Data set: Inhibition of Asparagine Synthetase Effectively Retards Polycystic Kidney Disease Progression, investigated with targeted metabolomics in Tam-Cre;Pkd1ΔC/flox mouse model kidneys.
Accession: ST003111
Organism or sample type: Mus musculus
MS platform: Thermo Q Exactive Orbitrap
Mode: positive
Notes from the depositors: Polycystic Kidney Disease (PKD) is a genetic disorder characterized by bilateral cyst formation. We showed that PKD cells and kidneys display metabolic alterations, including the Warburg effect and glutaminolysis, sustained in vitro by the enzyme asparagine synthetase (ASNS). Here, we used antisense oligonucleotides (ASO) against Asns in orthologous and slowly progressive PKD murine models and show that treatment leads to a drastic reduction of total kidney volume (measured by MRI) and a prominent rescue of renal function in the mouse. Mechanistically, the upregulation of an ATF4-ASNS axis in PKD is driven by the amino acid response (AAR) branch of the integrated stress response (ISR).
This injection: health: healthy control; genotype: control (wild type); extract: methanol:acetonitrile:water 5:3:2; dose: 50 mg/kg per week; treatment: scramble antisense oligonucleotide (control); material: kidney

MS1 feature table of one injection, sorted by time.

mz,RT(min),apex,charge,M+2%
240.100,3.83,1.9e5,-,-
137.537,3.83,1.6e5,-,-
274.625,3.83,8.4e5,-,-
464.313,3.83,6.9e5,1,-
286.635,3.83,6.6e5,-,-
494.324,3.83,6.2e5,-,-
117.028,3.83,5.7e5,-,-
285.132,3.83,2.8e5,-,-
542.322,3.83,2.1e5,-,-
412.260,3.84,1.6e5,-,-
68.993,3.84,2.1e6,-,-
77.999,3.84,2.0e6,-,-
154.994,3.85,2.0e5,-,-
80.037,3.85,1.9e5,-,-
184.989,3.85,1.1e5,-,-
119.536,3.86,8.3e4,-,-
137.964,3.86,8.3e4,-,-
133.033,3.86,2.0e5,-,-
941.085,3.87,1.7e5,-,-
139.018,3.87,1.0e5,-,-
290.913,3.87,7.7e4,-,-
113.518,3.88,1.4e5,-,-
270.106,3.88,1.3e5,-,-
120.013,3.88,1.3e5,-,-
115.964,3.88,1.4e6,-,-
316.891,3.88,1.3e5,-,-
176.952,3.88,1.2e5,-,-
173.957,3.88,8.6e4,-,-
179.991,3.88,6.7e4,-,-
164.994,3.88,8.5e4,-,-
318.887,3.89,8.7e5,-,-
131.930,3.89,4.7e5,-,-
201.975,3.89,4.4e5,-,-
308.858,3.89,1.8e5,-,-
190.967,3.89,1.6e5,-,-
215.980,3.89,1.4e5,-,-
297.242,3.89,1.1e5,-,-
136.062,3.89,1.0e5,-,-
117.523,3.89,7.8e4,-,-
214.004,3.89,7.6e4,-,-
